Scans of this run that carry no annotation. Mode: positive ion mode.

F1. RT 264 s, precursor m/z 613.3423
mz_values = [136.0742, 224.0893, 225.9340, 232.9277, 260.0794, 281.1561, 284.9424, 292.9486, 297.0017, 312.7986, 322.8931, 392.3876, 394.0124, 403.9869, 415.1332, 436.3886, 441.0128, 441.8625, 447.4387, 459.0069, 461.0844, 461.3100, 465.0121, 470.8788, 486.9510, 514.5759, 514.7361, 536.3466, 542.9715, 547.0729, 552.9819, 555.5263, 571.5284, 580.0774, 583.1868, 613.3392]
intensity_values = [6, 7, 9, 7, 8, 5, 6, 6, 6, 5, 6, 11, 6, 7, 7, 10, 6, 7, 6, 5, 8, 8, 5, 7, 6, 6, 6, 7, 7, 6, 7, 8, 9, 8, 6, 100]

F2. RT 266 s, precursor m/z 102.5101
mz_values = [79.0191, 79.0821, 84.9618, 88.0240, 88.0625, 89.0213, 91.0081, 97.0306]
intensity_values = [69, 4, 3, 100, 4, 4, 4, 66]

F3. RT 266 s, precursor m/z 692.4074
mz_values = [89.0606, 90.0666, 111.0465, 133.0855, 151.1045, 173.0827, 199.1003, 221.1356, 256.9224, 283.8966, 287.0497, 304.8343, 305.1544, 313.8760, 314.9602, 326.8880, 393.7668, 415.4172, 453.3188, 459.0720, 461.9755, 490.9291, 497.1073, 499.2728, 520.9791, 534.5804, 543.9800, 576.4058, 622.7424, 629.9902, 634.0453, 674.6139, 675.3806, 676.2335, 676.3737, 692.3999]
intensity_values = [73, 20, 23, 64, 23, 21, 25, 28, 16, 21, 20, 16, 21, 17, 18, 18, 20, 17, 19, 22, 18, 29, 18, 20, 30, 17, 18, 32, 21, 20, 24, 21, 79, 17, 100, 96]

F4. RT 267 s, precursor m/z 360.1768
mz_values = [84.9617, 89.0604, 112.0496, 123.0848, 130.9999, 145.9657, 149.0186, 159.0245, 173.0807, 177.0102, 183.0205, 184.8766, 200.9565, 202.9573, 204.0802, 227.0972, 228.0715, 230.1124, 233.9686, 241.0439, 243.0765, 245.8300, 254.0399, 258.8630, 275.0475, 277.1441, 283.0581, 287.1738, 293.9934, 301.0751, 315.8471, 316.8874, 317.9944, 339.0353, 342.1519, 360.1773]
intensity_values = [7, 12, 6, 10, 6, 7, 13, 9, 8, 9, 9, 9, 7, 7, 12, 8, 6, 8, 7, 6, 7, 6, 6, 8, 10, 12, 9, 7, 8, 9, 9, 6, 8, 7, 13, 100]

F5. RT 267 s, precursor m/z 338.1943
mz_values = [133.0845, 135.9651, 146.9687, 149.0146, 151.0977, 153.0821, 155.0723, 173.0687, 175.0409, 182.9626, 197.1077, 198.8851, 212.0059, 217.1032, 219.1229, 227.9347, 235.0617, 243.1336, 244.9256, 255.9568, 256.0938, 258.1025, 258.9150, 258.9455, 277.2067, 277.9568, 278.8857, 281.1734, 285.1096, 290.8712, 290.9427, 294.9682, 303.1072, 312.9431, 327.0970, 336.1868]
intensity_values = [100, 35, 32, 34, 75, 51, 54, 52, 67, 74, 70, 31, 33, 40, 47, 37, 31, 34, 45, 38, 59, 31, 32, 35, 30, 30, 31, 30, 40, 53, 32, 43, 38, 43, 41, 37]

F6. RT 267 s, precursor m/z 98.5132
mz_values = [77.0029, 78.0033, 82.9993, 86.0078, 87.0051, 88.0234, 89.9645, 96.0099]
intensity_values = [5, 17, 18, 6, 100, 9, 6, 59]

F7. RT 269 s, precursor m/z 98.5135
mz_values = [78.0008, 87.0053, 96.0116, 97.0083]
intensity_values = [5, 100, 30, 5]

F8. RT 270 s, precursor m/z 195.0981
mz_values = [83.9507, 85.0314, 102.9688, 108.9631, 109.9612, 114.0182, 117.0364, 118.0482, 118.9429, 130.9363, 130.9971, 132.9694, 134.9289, 135.0473, 137.0601, 151.0530, 152.9545, 153.0861, 153.9495, 154.9490, 157.0145, 163.0008, 163.9102, 166.9793, 170.9669, 171.9602, 172.9772, 177.1123, 179.0924, 195.0993]
intensity_values = [7, 8, 8, 8, 62, 4, 13, 12, 9, 9, 11, 10, 11, 9, 8, 10, 7, 6, 69, 10, 6, 6, 6, 8, 7, 100, 12, 8, 6, 87]

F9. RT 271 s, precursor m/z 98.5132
mz_values = [77.9994, 85.0262, 86.0072, 87.0048, 95.9794, 96.0121, 96.0551, 96.1184, 97.0080]
intensity_values = [31, 13, 9, 100, 7, 75, 4, 5, 12]

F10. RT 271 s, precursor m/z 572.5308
mz_values = [112.9874, 131.0007, 146.9765, 197.0472, 247.0885, 292.8973, 294.8841, 331.2159, 331.9609, 340.9900, 342.9176, 370.4217, 389.8456, 396.0006, 401.3841, 402.1155, 406.9235, 415.9490, 422.9116, 427.4753, 431.9133, 441.9292, 454.9534, 474.0441, 474.1223, 496.9604, 499.4722, 511.0090, 519.5297, 526.5083, 526.9980, 527.5284, 528.4980, 535.9662, 536.0131, 543.9950]
intensity_values = [11, 26, 10, 9, 9, 9, 9, 11, 9, 12, 19, 11, 12, 11, 10, 14, 10, 9, 12, 9, 9, 9, 10, 12, 9, 9, 9, 11, 10, 100, 38, 12, 13, 9, 13, 9]

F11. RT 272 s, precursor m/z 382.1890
mz_values = [89.0626, 99.0434, 111.0434, 113.9706, 140.0693, 149.0605, 166.0265, 177.1118, 182.9506, 196.8515, 208.1132, 208.9767, 209.0174, 218.9705, 236.8382, 239.1238, 265.1411, 276.1189, 278.9049, 280.0071, 289.0166, 291.9793, 296.3518, 303.1458, 304.1350, 312.9467, 323.9780, 334.9248, 358.1693, 358.2266, 360.2231, 364.8724, 371.2021, 373.3932, 380.6517, 382.1876]
intensity_values = [6, 5, 4, 4, 4, 4, 4, 4, 4, 4, 5, 4, 5, 4, 4, 4, 4, 4, 4, 4, 5, 5, 4, 6, 6, 9, 4, 4, 4, 5, 4, 5, 5, 4, 5, 100]

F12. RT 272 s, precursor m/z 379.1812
mz_values = [89.0586, 133.0852, 144.9578, 164.0350, 169.0029, 189.0467, 201.0800, 205.0174, 207.0467, 218.1096, 219.1398, 221.0308, 225.0936, 225.8410, 226.0945, 239.9128, 252.1330, 257.9855, 260.9680, 266.0516, 267.0630, 283.9701, 288.9605, 289.0094, 292.9827, 295.8593, 313.2029, 321.0678, 342.2490, 344.2297, 349.1784, 355.9395, 371.2043, 371.6911, 372.2012, 379.1807]
intensity_values = [43, 20, 22, 19, 20, 22, 27, 20, 22, 26, 26, 19, 19, 19, 36, 23, 25, 29, 28, 25, 22, 30, 24, 24, 29, 26, 31, 29, 22, 19, 31, 22, 56, 29, 27, 100]

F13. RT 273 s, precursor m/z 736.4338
mz_values = [83.0510, 87.0457, 133.0802, 154.0224, 173.0833, 177.1104, 216.9516, 231.1102, 288.9877, 317.0323, 319.1327, 361.1896, 376.9694, 381.9193, 448.7922, 456.8314, 462.0609, 473.7499, 481.2799, 506.9025, 518.8020, 538.7792, 552.8763, 568.1802, 572.9285, 576.9963, 580.7913, 590.8177, 591.4976, 592.9301, 602.0648, 605.7462, 610.8890, 646.8807, 675.1691, 719.3925]
intensity_values = [33, 42, 33, 45, 32, 34, 33, 31, 43, 30, 28, 35, 37, 28, 30, 51, 33, 30, 37, 32, 29, 33, 41, 30, 41, 42, 33, 49, 37, 37, 52, 51, 29, 33, 38, 100]

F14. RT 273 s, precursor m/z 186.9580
mz_values = [77.0109, 79.0232, 81.0725, 83.0855, 95.1054, 98.9754, 100.9318, 105.9369, 107.0410, 109.0638, 114.9490, 116.9964, 123.9470, 127.0759, 127.0948, 128.9495, 141.9583, 143.0166, 144.9955, 145.1061, 145.9309, 149.0766, 150.9722, 159.9709, 162.9998, 163.1158, 163.9404, 164.1215, 164.9852, 165.1123, 169.0847, 177.9811, 181.1267, 181.9528, 183.1286, 186.9565]
intensity_values = [22, 15, 24, 11, 16, 13, 12, 19, 11, 14, 19, 13, 14, 14, 60, 26, 31, 14, 14, 49, 53, 11, 15, 18, 28, 74, 100, 23, 23, 20, 11, 11, 76, 40, 16, 11]

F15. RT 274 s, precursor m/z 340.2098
mz_values = [80.0554, 89.0618, 90.0645, 91.0526, 102.0687, 103.0704, 111.0761, 123.0124, 123.1160, 124.0778, 131.0068, 131.9334, 133.0848, 134.0674, 143.0965, 146.0908, 155.1007, 160.9521, 164.0393, 165.0475, 173.0804, 177.1132, 184.9889, 205.0355, 220.0473, 221.1375, 234.9554, 237.1048, 240.0734, 242.9805, 246.9684, 257.9926, 274.8965, 284.9333, 300.0173, 323.1234]
intensity_values = [17, 100, 10, 13, 11, 13, 12, 18, 12, 21, 10, 12, 41, 10, 14, 18, 41, 10, 16, 12, 13, 27, 10, 11, 13, 19, 11, 12, 14, 14, 13, 16, 13, 10, 10, 10]

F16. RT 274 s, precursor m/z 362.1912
mz_values = [137.0185, 137.0582, 151.1142, 157.0194, 170.9125, 182.9483, 186.9684, 188.1028, 188.8667, 191.0304, 209.0734, 214.9433, 216.0662, 218.1028, 219.9951, 233.0083, 233.0639, 237.1025, 247.0054, 255.9572, 260.9700, 265.0631, 273.8844, 285.0804, 294.9667, 300.0444, 311.8853, 314.0945, 321.1094, 322.9444, 324.9414, 325.1616, 338.9113, 342.8976, 359.6857, 362.1901]
intensity_values = [9, 7, 9, 15, 9, 8, 10, 12, 11, 7, 8, 9, 9, 9, 9, 9, 8, 12, 8, 6, 8, 8, 8, 11, 9, 8, 10, 9, 8, 8, 7, 7, 14, 9, 7, 100]

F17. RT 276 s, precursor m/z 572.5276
mz_values = [131.0079, 132.9794, 148.9742, 182.9978, 187.9984, 189.9398, 209.0443, 252.8633, 260.9592, 263.9949, 283.0885, 291.0949, 295.8696, 311.1181, 330.8606, 342.9347, 343.0634, 346.1021, 346.1247, 392.4081, 393.4442, 398.9803, 431.0095, 448.4590, 451.8427, 455.8494, 468.5256, 476.3112, 514.5983, 518.8677, 523.7535, 525.0007, 526.5051, 527.0024, 543.9911, 547.0393]
intensity_values = [15, 9, 12, 11, 10, 10, 11, 11, 14, 12, 11, 11, 10, 10, 11, 14, 10, 9, 14, 14, 11, 14, 10, 13, 11, 10, 14, 16, 10, 14, 15, 10, 100, 23, 11, 18]

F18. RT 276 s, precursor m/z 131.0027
mz_values = [75.0090, 83.0480, 88.0113, 88.9557, 89.9416, 93.0282, 102.0135, 104.0088, 111.0214, 118.9068, 121.9666, 122.0191, 131.0039]
intensity_values = [5, 12, 7, 11, 11, 8, 7, 7, 9, 10, 100, 10, 30]

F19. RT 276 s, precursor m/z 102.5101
mz_values = [79.0193, 80.0156, 88.0241, 89.0237, 91.0026, 91.9491, 97.0295, 98.0340, 100.0338]
intensity_values = [82, 3, 100, 3, 4, 4, 65, 2, 3]

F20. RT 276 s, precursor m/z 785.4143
mz_values = [81.0365, 96.9233, 133.0921, 138.0559, 144.0672, 153.0078, 157.0119, 186.9535, 237.0490, 239.1452, 250.9196, 262.9335, 269.9384, 274.9084, 330.8960, 344.3878, 350.7960, 376.2075, 402.9170, 410.8587, 413.2640, 438.3148, 516.9128, 577.5355, 596.9409, 613.3049, 624.3691, 630.9963, 638.3787, 650.7911, 674.9148, 715.0678, 762.9221, 766.4379, 781.4703, 785.4131]
intensity_values = [2, 2, 3, 4, 2, 3, 2, 3, 3, 2, 3, 3, 2, 3, 3, 2, 2, 2, 2, 2, 2, 2, 2, 3, 2, 2, 2, 2, 2, 3, 2, 2, 4, 5, 5, 100]

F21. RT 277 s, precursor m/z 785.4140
mz_values = [113.0608, 257.0120, 265.0129, 268.0229, 284.8005, 296.1579, 310.9668, 336.3246, 345.8418, 367.3246, 395.9227, 400.8176, 402.8810, 408.0171, 412.8494, 414.7561, 439.9041, 440.4835, 454.8673, 491.8260, 508.2387, 531.2420, 535.7917, 562.5239, 573.4050, 574.8495, 585.2985, 606.9601, 655.8339, 668.9628, 691.3011, 705.2187, 765.4557, 781.4565, 782.4703, 785.4100]
intensity_values = [5, 4, 3, 4, 5, 4, 5, 4, 6, 6, 4, 4, 4, 5, 4, 4, 5, 5, 4, 4, 4, 7, 4, 4, 4, 3, 3, 7, 5, 4, 4, 4, 3, 4, 4, 100]

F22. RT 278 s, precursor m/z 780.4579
mz_values = [89.0595, 133.0854, 141.9649, 153.0197, 165.8616, 175.9875, 188.9590, 196.9692, 234.9791, 236.9585, 250.0120, 260.9780, 270.9585, 279.9580, 282.9192, 285.0648, 320.9250, 373.9396, 408.7085, 412.2160, 429.8600, 432.3961, 449.9571, 468.9951, 491.4232, 519.7415, 521.7592, 561.9557, 580.4573, 588.7877, 630.8510, 648.7940, 675.4559, 693.9863, 737.0474, 763.4257]
intensity_values = [32, 33, 32, 35, 30, 33, 32, 38, 33, 41, 31, 41, 29, 29, 33, 29, 29, 27, 41, 30, 28, 34, 27, 35, 48, 27, 35, 40, 29, 43, 34, 29, 27, 100, 30, 81]

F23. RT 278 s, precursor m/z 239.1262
mz_values = [107.9626, 109.0706, 119.9422, 120.0249, 129.0639, 131.0008, 139.0081, 149.9623, 159.0281, 164.9829, 165.0920, 166.0919, 171.0017, 173.8991, 173.9468, 178.9934, 179.0798, 181.0916, 181.9789, 194.9000, 194.9917, 208.0042, 210.0058, 210.9405, 217.0775, 223.0466, 227.0642, 229.8600, 232.9163, 237.1530, 239.1253]
intensity_values = [19, 13, 14, 15, 9, 10, 20, 10, 19, 5, 34, 24, 11, 8, 8, 19, 13, 11, 13, 20, 9, 15, 13, 15, 23, 7, 10, 8, 14, 11, 100]

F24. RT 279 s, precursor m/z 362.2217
mz_values = [89.0605, 90.0626, 102.0687, 111.0752, 120.0790, 133.0880, 146.0941, 154.8965, 155.0984, 168.1035, 176.9748, 177.1144, 178.1164, 182.9535, 190.1160, 192.9093, 195.0596, 199.1296, 204.9721, 213.0464, 215.0346, 221.1381, 235.0293, 244.0974, 250.9712, 265.0825, 272.8845, 273.8844, 275.9517, 282.9789, 306.0140, 308.8626, 312.9478, 324.9378, 328.2100, 331.8824]
intensity_values = [28, 6, 25, 10, 9, 100, 8, 8, 13, 8, 7, 22, 7, 5, 9, 9, 6, 12, 6, 6, 7, 14, 5, 7, 7, 6, 6, 6, 7, 6, 5, 7, 6, 5, 7, 5]

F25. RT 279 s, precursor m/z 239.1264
mz_values = [80.0248, 84.9540, 99.0184, 99.0856, 102.8547, 123.0427, 125.0219, 125.0468, 125.0945, 129.0452, 131.0043, 149.9625, 150.9725, 152.9004, 154.9673, 165.0882, 166.0902, 171.0582, 179.1114, 179.9788, 180.0729, 180.9686, 184.9986, 195.1283, 196.9045, 196.9760, 199.0031, 200.0375, 203.9747, 215.9308, 216.8562, 227.9417, 232.9870, 237.0274, 237.0862, 239.1257]
intensity_values = [8, 6, 11, 12, 9, 24, 9, 12, 12, 8, 8, 7, 5, 5, 6, 43, 8, 7, 12, 6, 11, 9, 10, 6, 8, 6, 7, 7, 9, 9, 5, 8, 7, 7, 10, 100]

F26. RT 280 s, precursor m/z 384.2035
mz_values = [117.0936, 123.0444, 133.0868, 164.8734, 166.0918, 172.9543, 175.0255, 176.9450, 177.1221, 188.0974, 191.0726, 218.0468, 231.8840, 233.0702, 237.9066, 243.0583, 248.9183, 254.1415, 256.9411, 270.8882, 284.9588, 288.0260, 295.1579, 300.8401, 302.8720, 309.1174, 312.9563, 316.3399, 324.9251, 340.0201, 347.9885, 352.8296, 356.9923, 382.1908, 382.2584, 384.2048]
intensity_values = [8, 8, 30, 9, 15, 6, 8, 9, 8, 7, 7, 7, 8, 6, 8, 9, 7, 9, 6, 8, 6, 13, 7, 8, 6, 9, 9, 8, 10, 10, 7, 11, 8, 10, 9, 100]

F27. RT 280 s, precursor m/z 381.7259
mz_values = [83.0229, 89.0611, 97.9648, 121.0618, 133.9699, 155.0078, 159.1227, 179.1052, 188.1321, 208.9710, 209.0872, 210.1162, 219.1206, 227.9508, 228.1076, 233.0818, 239.0693, 247.1267, 249.0563, 251.1245, 253.0715, 262.9505, 271.0516, 304.1342, 304.9643, 308.0987, 314.9800, 325.0996, 331.2210, 335.1321, 351.1987, 360.9256, 366.9465, 373.2096, 373.7172, 380.1770]
intensity_values = [31, 100, 33, 30, 31, 39, 36, 44, 33, 37, 39, 46, 39, 31, 44, 52, 35, 37, 32, 33, 33, 51, 34, 47, 33, 38, 33, 41, 34, 33, 35, 31, 33, 44, 37, 37]

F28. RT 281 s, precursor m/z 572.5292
mz_values = [131.0000, 139.0059, 162.9899, 179.0380, 232.9859, 247.9344, 256.7574, 273.9589, 274.9781, 283.8891, 285.9459, 288.3069, 307.9832, 336.1130, 349.9410, 364.7488, 375.2029, 383.1777, 385.1136, 388.9530, 424.1886, 439.4521, 444.0063, 463.4210, 502.1596, 525.1473, 526.5015, 527.0049, 528.4995, 529.0029, 529.4882, 536.8612, 545.9523, 547.5188, 566.2867, 568.3686]
intensity_values = [29, 13, 21, 16, 13, 17, 13, 14, 12, 12, 17, 12, 12, 19, 17, 11, 14, 15, 12, 11, 11, 16, 14, 12, 13, 13, 100, 33, 33, 16, 12, 13, 17, 13, 19, 11]

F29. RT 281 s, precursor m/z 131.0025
mz_values = [80.0125, 90.9044, 96.9995, 98.9743, 99.0068, 102.0132, 103.9444, 112.0298, 113.9635, 120.9619, 121.9666, 122.0245, 125.9618]
intensity_values = [24, 37, 15, 23, 26, 16, 22, 30, 26, 15, 100, 33, 14]

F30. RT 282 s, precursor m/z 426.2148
mz_values = [83.0489, 87.0438, 89.0622, 111.0458, 113.9675, 129.0543, 130.8866, 133.0900, 145.1162, 151.9463, 155.0747, 181.0872, 207.0543, 212.1021, 227.1121, 231.0094, 241.0699, 243.0241, 252.1327, 256.9838, 273.1179, 274.1449, 275.1562, 283.0315, 296.1520, 307.1767, 338.9712, 346.4028, 348.9209, 354.9386, 391.1911, 415.2300, 423.2057, 423.7069, 424.2063, 426.2130]
intensity_values = [3, 4, 4, 3, 2, 3, 2, 5, 2, 3, 3, 3, 3, 3, 3, 3, 3, 2, 8, 3, 3, 5, 4, 2, 5, 3, 4, 3, 3, 2, 3, 5, 2, 9, 8, 100]

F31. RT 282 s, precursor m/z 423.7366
mz_values = [89.0611, 99.0460, 123.0399, 133.0858, 170.9989, 195.0904, 199.0958, 204.9235, 218.1126, 222.2549, 223.0482, 233.0683, 234.8623, 240.1270, 241.0750, 248.9948, 260.9156, 263.1528, 265.1069, 274.1368, 283.3008, 292.9326, 313.9534, 318.0525, 318.6654, 331.2193, 368.9314, 377.0139, 384.8233, 386.9998, 393.1972, 397.1562, 399.9705, 401.6916, 415.2287, 415.7252]
intensity_values = [100, 41, 42, 43, 20, 23, 19, 21, 32, 18, 41, 21, 18, 52, 31, 20, 20, 18, 20, 66, 21, 21, 24, 21, 26, 19, 19, 37, 21, 19, 28, 40, 24, 23, 43, 31]

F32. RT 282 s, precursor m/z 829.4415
mz_values = [87.9657, 89.0603, 179.0009, 209.1124, 225.0799, 229.9143, 263.0827, 305.0271, 320.0151, 321.8593, 387.9199, 415.2411, 466.9286, 498.7119, 504.9727, 511.8520, 526.1773, 536.6954, 547.4033, 549.4135, 558.0312, 566.8341, 582.7947, 591.7539, 608.7796, 622.0331, 637.7001, 644.0194, 666.6454, 692.7410, 721.2353, 721.8746, 731.8143, 807.8831, 825.4851, 829.4441]
intensity_values = [3, 4, 3, 3, 3, 4, 5, 4, 3, 3, 3, 3, 4, 4, 4, 3, 3, 4, 4, 4, 4, 3, 4, 3, 3, 4, 3, 7, 3, 4, 3, 3, 3, 3, 3, 100]

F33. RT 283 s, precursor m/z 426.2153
mz_values = [83.0492, 89.0612, 91.0753, 131.0019, 133.0845, 137.0615, 166.9449, 166.9808, 167.0217, 176.9126, 191.9446, 199.0284, 203.9705, 210.8591, 213.9289, 220.0145, 221.1158, 221.9819, 225.0432, 230.9895, 232.8590, 243.0485, 274.0468, 284.1375, 288.0113, 304.9584, 306.9154, 312.9441, 313.9780, 317.0040, 331.2308, 333.0327, 351.6635, 354.0372, 387.2533, 426.2127]
intensity_values = [8, 27, 9, 9, 10, 10, 10, 10, 10, 10, 9, 8, 10, 10, 9, 12, 10, 11, 10, 12, 10, 17, 12, 10, 9, 10, 10, 12, 9, 13, 14, 9, 9, 12, 11, 100]

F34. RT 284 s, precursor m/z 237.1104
mz_values = [109.0302, 111.9717, 116.9247, 121.0970, 123.0418, 125.0445, 125.9541, 130.9969, 132.9039, 146.8586, 156.9776, 162.0018, 164.9830, 165.0494, 165.8982, 167.0221, 170.9526, 173.1385, 174.9693, 177.0077, 178.0840, 179.1046, 181.8634, 184.9124, 186.9949, 188.0341, 195.0995, 197.9836, 205.0281, 207.1133, 208.0661, 213.0188, 213.9226, 217.9480, 233.9200, 237.1118]
intensity_values = [5, 14, 8, 18, 53, 6, 10, 15, 12, 10, 12, 13, 8, 13, 10, 9, 10, 17, 8, 43, 11, 21, 14, 14, 9, 12, 12, 8, 9, 13, 15, 11, 10, 11, 10, 100]

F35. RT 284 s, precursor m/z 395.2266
mz_values = [89.0610, 102.0672, 113.0668, 118.9209, 131.0023, 133.0900, 144.0761, 155.1011, 163.1137, 166.0869, 166.9437, 169.0945, 177.1098, 181.0862, 188.1099, 203.0179, 212.9159, 221.1490, 225.9314, 232.1293, 236.9768, 237.1143, 239.1647, 250.9060, 251.9429, 252.1276, 262.9432, 265.1685, 281.9607, 298.0106, 312.9814, 329.9493, 337.1059, 351.0487, 358.0489, 393.2957]
intensity_values = [59, 18, 14, 11, 31, 42, 52, 25, 15, 33, 14, 12, 37, 12, 16, 14, 12, 18, 14, 30, 16, 14, 16, 14, 13, 16, 13, 12, 16, 15, 12, 15, 13, 14, 13, 100]

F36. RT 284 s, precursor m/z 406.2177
mz_values = [89.0607, 122.0699, 131.0021, 134.9701, 136.9347, 163.0331, 164.9660, 166.0943, 177.1093, 197.1117, 210.1179, 213.8965, 217.9763, 219.9298, 230.1068, 231.0474, 236.9661, 243.1227, 244.9445, 274.8892, 275.0557, 286.9387, 295.0124, 296.9696, 312.9471, 317.9301, 322.9789, 350.1223, 359.9278, 361.9971, 362.4040, 367.0265, 386.9386, 395.1997, 395.7263, 406.2173]
intensity_values = [7, 7, 6, 7, 7, 8, 9, 22, 6, 11, 7, 7, 6, 6, 6, 6, 6, 7, 9, 6, 9, 6, 6, 8, 8, 6, 12, 7, 7, 6, 7, 6, 7, 6, 6, 100]

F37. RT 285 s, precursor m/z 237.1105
mz_values = [84.9590, 110.1058, 123.0416, 131.0052, 137.0567, 138.0477, 149.0138, 154.9288, 154.9666, 157.0204, 157.9325, 162.0335, 163.9841, 165.0042, 165.0515, 168.1129, 173.1327, 177.0040, 178.1357, 179.1042, 183.9176, 186.9691, 192.9999, 194.9569, 194.9819, 195.0178, 201.1685, 204.0197, 209.0473, 213.9227, 231.9325, 237.1103]
intensity_values = [4, 8, 29, 8, 5, 6, 5, 2, 7, 5, 4, 6, 6, 3, 5, 7, 4, 6, 5, 6, 4, 4, 7, 5, 5, 5, 5, 3, 4, 6, 11, 100]

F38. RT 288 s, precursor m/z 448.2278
mz_values = [124.9912, 131.0039, 133.9681, 150.9703, 157.0196, 162.0437, 181.0536, 187.0990, 188.9644, 191.0201, 197.0514, 219.1214, 248.9802, 251.0799, 251.9805, 252.1271, 254.9901, 256.9126, 274.1392, 280.9189, 283.0788, 290.1155, 310.0873, 310.9306, 311.7079, 318.6613, 318.9030, 349.1871, 375.1832, 390.0082, 391.1883, 411.0933, 433.3143, 437.2305, 437.7290, 448.2298]
intensity_values = [8, 7, 9, 7, 7, 8, 8, 7, 7, 7, 9, 8, 9, 10, 6, 12, 10, 7, 8, 7, 8, 7, 9, 7, 6, 8, 9, 7, 8, 10, 8, 7, 10, 17, 7, 100]

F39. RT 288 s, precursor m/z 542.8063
mz_values = [89.0619, 90.0655, 133.0874, 150.9702, 178.1201, 241.1333, 251.0744, 261.1374, 287.1523, 306.9787, 311.1253, 312.0608, 312.3865, 317.6624, 321.9325, 347.1783, 349.1809, 371.1640, 379.6785, 393.2784, 407.0790, 419.0191, 437.2504, 460.2932, 481.2596, 490.0168, 498.4945, 498.9965, 507.5028, 507.6561, 523.2969, 523.7974, 526.4978, 534.2137, 534.8047]
intensity_values = [53, 16, 74, 15, 17, 18, 21, 22, 19, 15, 16, 20, 17, 15, 18, 17, 34, 15, 22, 15, 19, 15, 40, 15, 17, 15, 100, 42, 65, 18, 17, 22, 30, 15, 57]

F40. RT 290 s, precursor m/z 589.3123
mz_values = [87.0471, 89.0631, 113.0630, 133.0881, 143.0716, 145.0224, 175.0997, 177.1107, 199.1005, 202.9563, 233.0712, 247.8909, 275.9571, 287.1609, 302.0353, 302.1056, 305.1568, 330.1534, 340.9574, 354.8934, 377.9171, 437.2227, 467.8336, 482.5757, 484.8926, 518.9561, 526.5060, 542.2552, 547.0275, 556.2995, 565.3004, 578.3107, 586.2961, 586.3297, 586.7991, 589.3116]
intensity_values = [8, 9, 6, 26, 6, 8, 11, 11, 6, 6, 6, 6, 6, 7, 6, 8, 6, 6, 6, 8, 6, 8, 6, 7, 6, 6, 6, 9, 9, 7, 6, 16, 10, 8, 19, 100]

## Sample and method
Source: Mus musculus
Mass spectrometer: maXis 4G
Preparation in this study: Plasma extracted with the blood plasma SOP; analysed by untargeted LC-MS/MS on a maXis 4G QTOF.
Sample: group: specific-pathogen-free mouse
Study: Nobel twin study blood plasma
Keywords: blood, serum, twins, NAFLD, Cirrhosis
MassIVE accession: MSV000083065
